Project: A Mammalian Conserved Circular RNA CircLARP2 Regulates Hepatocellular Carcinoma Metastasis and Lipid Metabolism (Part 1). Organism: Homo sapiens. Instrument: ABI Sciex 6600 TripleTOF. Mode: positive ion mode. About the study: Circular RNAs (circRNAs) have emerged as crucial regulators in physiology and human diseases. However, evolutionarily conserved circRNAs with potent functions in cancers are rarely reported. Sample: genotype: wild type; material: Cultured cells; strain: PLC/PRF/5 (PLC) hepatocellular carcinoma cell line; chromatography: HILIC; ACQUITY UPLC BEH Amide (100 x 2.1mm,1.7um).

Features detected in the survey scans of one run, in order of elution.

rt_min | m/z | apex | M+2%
2.97 | 545.338 | 5.0e3 | -
2.97 | 236.077 | 4.8e3 | -
2.97 | 647.508 | 3.8e3 | -
2.97 | 608.460 | 3.0e3 | -
2.97 | 148.038 | 2.8e3 | -
2.98 | 342.263 | 7.8e3 | -
2.98 | 606.446 | 5.9e3 | -
2.98 | 319.130 | 5.1e3 | -
2.99 | 206.080 | 1.2e4 | -
2.99 | 116.044 | 9.8e3 | -
2.99 | 260.124 | 5.3e3 | -
2.99 | 403.175 | 3.0e3 | -
3.00 | 452.310 | 1.7e4 | -
3.00 | 159.049 | 9.4e3 | -
3.00 | 318.295 | 5.0e3 | -
3.00 | 578.414 | 4.9e3 | -
3.00 | 220.106 | 4.8e3 | -
3.00 | 188.068 | 4.1e3 | -
3.00 | 576.397 | 3.2e3 | -
3.00 | 555.387 | 3.1e3 | -
3.00 | 580.431 | 2.3e3 | -
3.02 | 166.071 | 1.2e4 | -
3.02 | 102.127 | 1.1e4 | -
3.02 | 316.284 | 3.2e3 | -
3.02 | 204.122 | 3.1e3 | -
3.02 | 596.364 | 2.5e3 | -
3.03 | 261.126 | 4.8e3 | -
3.03 | 316.281 | 3.8e3 | -
3.03 | 316.808 | 2.2e3 | -
3.04 | 719.564 | 7.9e3 | -
3.04 | 717.549 | 7.6e3 | -
3.04 | 552.398 | 6.7e3 | -
3.04 | 333.145 | 2.7e3 | -
3.04 | 521.509 | 2.6e3 | -
3.04 | 844.610 | 2.3e3 | -
3.05 | 331.204 | 1.3e4 | -
3.05 | 130.064 | 1.2e4 | -
3.05 | 196.082 | 7.7e3 | -
3.05 | 572.365 | 4.2e3 | -
3.05 | 349.169 | 2.9e3 | -
3.06 | 238.092 | 6.6e3 | -
3.06 | 538.383 | 3.6e3 | -
3.06 | 239.137 | 3.0e3 | -
3.07 | 464.311 | 1.2e4 | -
3.07 | 548.364 | 1.0e4 | -
3.07 | 536.366 | 8.9e3 | -
3.07 | 334.293 | 3.1e3 | -
3.07 | 330.130 | 2.9e3 | -
3.07 | 385.271 | 2.6e3 | -
3.09 | 316.246 | 6.7e3 | -
3.10 | 504.342 | 1.1e4 | -
3.10 | 542.322 | 8.2e3 | -
3.10 | 626.324 | 4.8e3 | -
3.10 | 176.075 | 2.2e3 | -
3.11 | 320.105 | 5.7e3 | -
3.11 | 339.290 | 4.3e3 | -
3.12 | 571.340 | 5.1e3 | -
3.13 | 478.324 | 8.3e3 | -
3.13 | 518.319 | 6.0e3 | -
3.13 | 216.097 | 4.7e3 | -
3.13 | 245.094 | 4.5e3 | -
3.13 | 511.390 | 4.3e3 | -
3.13 | 494.801 | 4.1e3 | -
3.13 | 305.114 | 4.0e3 | -
3.13 | 760.576 | 2.6e3 | -
3.13 | 148.040 | 2.5e3 | -
3.14 | 127.097 | 5.2e3 | -
3.14 | 235.117 | 5.1e3 | -
3.14 | 492.303 | 4.2e3 | -
3.15 | 173.079 | 8.3e3 | -
3.15 | 476.309 | 2.6e3 | -
3.18 | 715.064 | 5.3e3 | -
3.18 | 318.089 | 3.8e3 | -
3.18 | 497.058 | 2.9e3 | -
3.18 | 656.068 | 2.5e3 | -
3.19 | 502.290 | 1.3e4 | 20
3.19 | 112.050 | 4.2e3 | -
3.19 | 208.132 | 2.5e3 | -
3.20 | 388.225 | 1.6e4 | 6
3.20 | 150.057 | 5.0e3 | -
3.20 | 296.147 | 4.4e3 | -
3.20 | 542.308 | 3.5e3 | -
3.20 | 323.108 | 3.0e3 | -
3.20 | 222.114 | 2.5e3 | -
3.21 | 192.102 | 1.7e4 | -
3.21 | 411.355 | 5.2e3 | -
3.21 | 298.112 | 2.9e3 | -
3.21 | 152.055 | 2.2e3 | -
3.23 | 216.067 | 2.3e3 | -
3.24 | 493.375 | 7.6e3 | -
3.24 | 247.142 | 2.8e3 | -
3.25 | 234.097 | 3.3e3 | -
3.26 | 653.544 | 1.2e4 | -
3.26 | 454.290 | 1.1e4 | 6
3.26 | 158.153 | 8.4e3 | -
3.26 | 491.358 | 6.8e3 | -
3.26 | 649.518 | 6.1e3 | -
3.26 | 639.528 | 3.3e3 | -
3.26 | 385.340 | 3.3e3 | -
3.27 | 623.501 | 8.9e3 | -
3.27 | 339.286 | 6.1e3 | -
3.27 | 288.215 | 5.4e3 | -
3.27 | 320.105 | 5.0e3 | -
3.27 | 641.545 | 4.5e3 | -
3.27 | 452.274 | 4.5e3 | -
3.27 | 909.540 | 4.4e3 | -
3.27 | 655.559 | 4.4e3 | -
3.27 | 369.143 | 3.3e3 | -
3.27 | 361.271 | 3.3e3 | -
3.27 | 887.561 | 2.9e3 | 28
3.27 | 907.527 | 2.8e3 | -
3.27 | 925.516 | 2.6e3 | -
3.27 | 657.575 | 2.6e3 | -
3.27 | 298.095 | 2.4e3 | -
3.27 | 141.998 | 2.2e3 | -
3.27 | 904.586 | 2.2e3 | -
3.29 | 613.515 | 8.3e3 | -
3.29 | 341.302 | 6.5e3 | -
3.29 | 836.539 | 2.8e3 | -
3.29 | 643.562 | 2.7e3 | 18
3.30 | 615.533 | 1.0e4 | -
3.30 | 291.100 | 4.6e3 | -
3.30 | 597.484 | 2.8e3 | -
3.30 | 313.273 | 2.4e3 | -
3.30 | 598.413 | 2.4e3 | -
3.30 | 440.201 | 2.3e3 | -
3.31 | 617.545 | 4.9e3 | 12
3.31 | 465.344 | 3.1e3 | -
3.33 | 107.048 | 9.2e3 | -
3.33 | 589.515 | 6.8e3 | -
3.33 | 573.483 | 2.4e3 | -
3.33 | 591.529 | 2.2e3 | -
3.35 | 189.086 | 1.1e4 | 5
3.35 | 400.279 | 8.7e3 | -
3.35 | 509.370 | 4.7e3 | -
3.35 | 174.076 | 3.4e3 | -
3.36 | 120.080 | 1.6e4 | -
3.36 | 166.085 | 7.0e3 | -
3.36 | 208.096 | 5.5e3 | -
3.36 | 162.090 | 4.5e3 | -
3.36 | 279.167 | 2.5e3 | -
3.37 | 204.123 | 1.2e4 | -
3.37 | 160.075 | 9.8e3 | -
3.37 | 549.484 | 8.7e3 | 9
3.37 | 570.373 | 4.2e3 | -
3.37 | 186.111 | 3.8e3 | -
3.37 | 86.095 | 2.3e3 | -
3.38 | 231.112 | 7.9e3 | -
3.38 | 259.108 | 5.1e3 | -
3.38 | 512.334 | 4.7e3 | -
3.40 | 170.117 | 1.0e4 | -
3.40 | 229.027 | 4.7e3 | -
3.40 | 142.121 | 2.9e3 | -
3.40 | 183.022 | 2.6e3 | -
3.40 | 762.523 | 2.3e3 | -
3.42 | 352.130 | 3.0e3 | -
3.43 | 274.200 | 2.2e3 | -
3.46 | 194.080 | 4.5e3 | -
3.46 | 277.083 | 3.6e3 | -
3.47 | 132.080 | 7.3e3 | -
3.47 | 146.059 | 7.3e3 | -
3.47 | 187.086 | 6.9e3 | -
3.47 | 170.059 | 6.2e3 | -
3.47 | 118.064 | 5.3e3 | -
3.47 | 144.080 | 4.0e3 | -
3.47 | 117.056 | 3.4e3 | -
3.47 | 91.053 | 3.0e3 | -
3.47 | 115.052 | 2.5e3 | -
3.47 | 243.041 | 2.2e3 | -
3.48 | 380.173 | 3.8e3 | -
3.50 | 148.112 | 1.9e4 | -
3.51 | 60.080 | 1.3e4 | -
3.51 | 103.790 | 1.3e4 | -
3.51 | 226.089 | 8.7e3 | -
3.51 | 190.124 | 4.5e3 | -
3.51 | 329.149 | 2.4e3 | -
3.51 | 82.913 | 2.2e3 | -
3.52 | 377.141 | 8.0e3 | 8
3.52 | 491.252 | 4.9e3 | -
3.52 | 189.138 | 4.0e3 | -
3.52 | 297.088 | 3.0e3 | -
3.54 | 609.058 | 6.2e3 | -
3.54 | 715.059 | 5.9e3 | -
3.54 | 447.053 | 2.8e3 | -
3.55 | 202.053 | 4.9e3 | -
3.55 | 556.393 | 3.4e3 | -
3.55 | 340.048 | 2.6e3 | -
3.55 | 327.140 | 2.4e3 | -
3.56 | 222.080 | 7.8e3 | -
3.56 | 174.075 | 7.1e3 | -
3.56 | 176.072 | 5.0e3 | -
3.56 | 445.056 | 3.2e3 | -
3.56 | 204.067 | 2.7e3 | -
3.57 | 222.077 | 6.4e3 | -
3.57 | 245.185 | 5.8e3 | -
3.58 | 263.104 | 1.3e4 | -
3.58 | 269.087 | 6.1e3 | -
3.58 | 264.105 | 4.7e3 | -
3.58 | 414.298 | 3.1e3 | -
3.58 | 265.153 | 2.8e3 | -
3.58 | 277.083 | 2.6e3 | -
3.58 | 352.131 | 2.2e3 | -
3.60 | 260.185 | 2.0e4 | -
3.60 | 263.106 | 1.2e4 | -
3.60 | 346.127 | 4.8e3 | -
3.60 | 128.106 | 4.1e3 | -
3.60 | 132.102 | 2.9e3 | -
3.60 | 307.041 | 2.7e3 | -
3.60 | 174.110 | 2.4e3 | -
3.61 | 201.158 | 4.7e3 | -
3.62 | 328.133 | 2.9e3 | -
3.63 | 709.067 | 3.9e3 | -
3.63 | 229.064 | 2.3e3 | -
3.64 | 247.074 | 5.9e3 | -
3.64 | 338.049 | 3.1e3 | -
3.66 | 499.055 | 7.4e3 | -
3.66 | 497.058 | 5.6e3 | -
3.66 | 501.054 | 5.6e3 | -
3.66 | 179.040 | 4.7e3 | -
3.66 | 446.051 | 4.4e3 | -
3.66 | 444.054 | 3.3e3 | -
3.66 | 361.088 | 2.5e3 | -
3.66 | 340.045 | 2.5e3 | 39
3.66 | 315.085 | 2.4e3 | -
3.66 | 503.049 | 2.4e3 | -
3.66 | 448.049 | 2.4e3 | -
3.67 | 120.101 | 1.0e4 | -
3.67 | 144.100 | 6.0e3 | -
3.67 | 390.133 | 4.0e3 | -
3.67 | 190.107 | 3.7e3 | -
3.67 | 102.090 | 3.0e3 | -
3.67 | 72.080 | 2.8e3 | -
3.67 | 439.340 | 2.4e3 | -
3.68 | 251.101 | 1.1e4 | -
3.68 | 177.042 | 4.5e3 | -
3.68 | 233.092 | 3.3e3 | -
3.69 | 605.062 | 1.7e4 | 98
3.69 | 713.064 | 1.6e4 | 77
3.69 | 566.264 | 1.4e4 | -
3.69 | 711.067 | 1.2e4 | -
3.69 | 609.054 | 9.6e3 | -
3.69 | 660.061 | 9.0e3 | -
3.69 | 603.064 | 8.2e3 | -
3.69 | 658.064 | 8.0e3 | -
3.69 | 552.057 | 6.9e3 | 80
3.69 | 662.057 | 5.9e3 | -
3.69 | 717.058 | 5.9e3 | 47
3.69 | 709.071 | 5.2e3 | -
3.69 | 656.067 | 4.4e3 | -
3.69 | 550.059 | 4.2e3 | -
3.69 | 611.050 | 3.4e3 | -
3.69 | 664.056 | 3.3e3 | -
3.69 | 608.054 | 3.3e3 | -
3.69 | 174.054 | 3.2e3 | -
3.69 | 445.053 | 3.1e3 | -
3.69 | 556.051 | 2.8e3 | -
3.69 | 418.552 | 2.7e3 | -
3.69 | 447.051 | 2.6e3 | -
3.69 | 419.550 | 2.6e3 | -
3.69 | 601.067 | 2.2e3 | -
3.69 | 740.565 | 2.2e3 | -
3.71 | 275.143 | 1.8e4 | -
3.71 | 192.068 | 6.1e3 | -
3.71 | 146.061 | 4.8e3 | -
3.72 | 144.065 | 1.6e4 | -
3.72 | 295.164 | 8.8e3 | -
3.72 | 150.056 | 5.9e3 | -
3.72 | 192.066 | 5.9e3 | -
3.72 | 421.242 | 4.2e3 | -
3.72 | 133.030 | 2.7e3 | -
3.72 | 529.262 | 2.2e3 | -
3.73 | 231.169 | 9.6e3 | -
3.73 | 277.118 | 9.0e3 | -
3.73 | 249.090 | 8.5e3 | -
3.73 | 166.086 | 6.0e3 | -
3.73 | 211.080 | 4.6e3 | -
3.73 | 233.056 | 2.4e3 | -
3.73 | 692.447 | 2.3e3 | -
3.75 | 281.146 | 7.1e3 | -
3.75 | 313.120 | 4.7e3 | -
3.75 | 120.079 | 4.3e3 | -
3.75 | 280.097 | 4.2e3 | -
3.75 | 249.123 | 3.6e3 | -
3.75 | 250.030 | 3.4e3 | -
3.75 | 217.154 | 2.9e3 | -
3.75 | 302.205 | 2.7e3 | -
3.75 | 126.021 | 2.7e3 | -
3.75 | 196.062 | 2.6e3 | -
3.76 | 203.048 | 2.0e4 | -
3.76 | 123.043 | 1.7e4 | -
3.76 | 147.043 | 1.1e4 | -
3.76 | 197.128 | 1.1e4 | -
3.76 | 267.134 | 1.1e4 | -
3.76 | 235.020 | 9.7e3 | 8
3.76 | 132.102 | 9.4e3 | -
3.76 | 281.149 | 8.8e3 | -
3.76 | 118.064 | 5.4e3 | -
3.76 | 188.036 | 5.3e3 | -
3.76 | 272.069 | 5.1e3 | -
3.76 | 107.049 | 4.1e3 | -
3.76 | 229.061 | 4.0e3 | -
3.76 | 198.062 | 3.9e3 | -
3.76 | 231.079 | 3.7e3 | -
3.76 | 245.057 | 3.7e3 | -
3.76 | 162.021 | 3.4e3 | -
3.76 | 207.061 | 3.3e3 | -
3.76 | 102.037 | 3.2e3 | -
3.76 | 152.056 | 3.1e3 | -
3.76 | 102.054 | 2.9e3 | -
3.76 | 387.258 | 2.8e3 | -
3.76 | 288.191 | 2.8e3 | -
3.76 | 346.075 | 2.7e3 | -
3.76 | 233.059 | 2.6e3 | -
3.76 | 212.074 | 2.4e3 | -
3.76 | 114.037 | 2.3e3 | -
3.76 | 231.134 | 2.2e3 | -
3.76 | 130.050 | 2.2e3 | -
3.77 | 666.431 | 1.6e4 | 11
3.77 | 215.047 | 9.5e3 | -
3.77 | 184.072 | 5.3e3 | -
3.77 | 432.760 | 4.9e3 | -
3.77 | 160.042 | 4.9e3 | -
3.77 | 175.118 | 4.3e3 | -
3.77 | 110.070 | 4.1e3 | -
3.77 | 175.070 | 3.9e3 | -
3.77 | 146.117 | 3.9e3 | -
3.77 | 169.059 | 3.2e3 | -
3.77 | 246.072 | 3.1e3 | -
3.77 | 129.101 | 2.9e3 | -
3.77 | 309.143 | 2.3e3 | -
3.78 | 348.153 | 8.6e3 | -
3.78 | 219.075 | 5.8e3 | -
3.78 | 235.073 | 4.9e3 | -
3.78 | 345.143 | 4.6e3 | -
3.78 | 156.076 | 3.9e3 | -
3.78 | 217.064 | 3.5e3 | -
3.78 | 318.147 | 2.9e3 | -
3.78 | 204.085 | 2.5e3 | -
3.79 | 338.340 | 9.6e3 | -
3.79 | 174.112 | 9.5e3 | -
3.79 | 284.098 | 4.8e3 | -
3.79 | 265.105 | 3.9e3 | -
3.79 | 202.105 | 2.2e3 | -
3.81 | 111.054 | 1.6e4 | -
3.81 | 272.185 | 9.0e3 | -
3.81 | 249.087 | 4.8e3 | -
3.81 | 301.149 | 4.5e3 | -
3.82 | 158.117 | 2.0e4 | -
3.82 | 302.195 | 1.4e4 | -
3.82 | 261.143 | 7.5e3 | -
3.82 | 268.102 | 5.4e3 | -
3.82 | 283.122 | 4.6e3 | -
3.82 | 299.099 | 2.7e3 | -
3.82 | 342.235 | 2.7e3 | -
3.82 | 128.105 | 2.3e3 | -
3.82 | 753.442 | 2.2e3 | -
3.83 | 205.085 | 2.7e3 | -
3.83 | 233.092 | 2.6e3 | -
3.83 | 83.060 | 2.5e3 | -
3.83 | 339.342 | 2.5e3 | -
3.83 | 170.090 | 2.3e3 | -
3.84 | 134.026 | 1.3e4 | -
3.84 | 149.023 | 4.9e3 | -
3.84 | 188.174 | 2.8e3 | -
3.84 | 291.068 | 2.4e3 | -
3.85 | 124.086 | 3.2e3 | -
3.87 | 235.011 | 8.0e3 | -
3.87 | 76.039 | 6.6e3 | -
3.87 | 447.032 | 5.8e3 | -
3.87 | 229.000 | 3.8e3 | -
3.87 | 242.097 | 3.6e3 | -
3.87 | 250.987 | 3.5e3 | -
3.87 | 162.020 | 3.3e3 | -
3.87 | 163.049 | 3.1e3 | -
3.87 | 419.034 | 2.9e3 | -
3.87 | 76.021 | 2.7e3 | -
3.87 | 425.046 | 2.5e3 | -
3.87 | 836.475 | 2.4e3 | -
3.87 | 434.191 | 2.2e3 | -
3.88 | 412.206 | 7.5e3 | -
3.88 | 570.276 | 4.8e3 | -
3.88 | 463.005 | 4.7e3 | -
3.88 | 229.003 | 4.4e3 | -
3.88 | 146.026 | 3.6e3 | -
3.88 | 843.455 | 3.3e3 | -
3.88 | 192.101 | 3.3e3 | -
3.88 | 307.043 | 3.2e3 | -
3.88 | 821.474 | 2.7e3 | -
3.88 | 836.484 | 2.5e3 | -
3.89 | 304.211 | 5.2e3 | -
3.89 | 570.281 | 4.9e3 | -
3.89 | 289.082 | 2.4e3 | -
3.90 | 187.096 | 1.8e4 | -
3.90 | 271.072 | 5.3e3 | -
3.90 | 282.051 | 4.4e3 | -
3.90 | 1087.685 | 4.4e3 | -
3.90 | 268.152 | 3.5e3 | -
3.90 | 418.744 | 2.5e3 | -
3.91 | 526.308 | 1.6e4 | -
3.91 | 341.300 | 8.2e3 | -
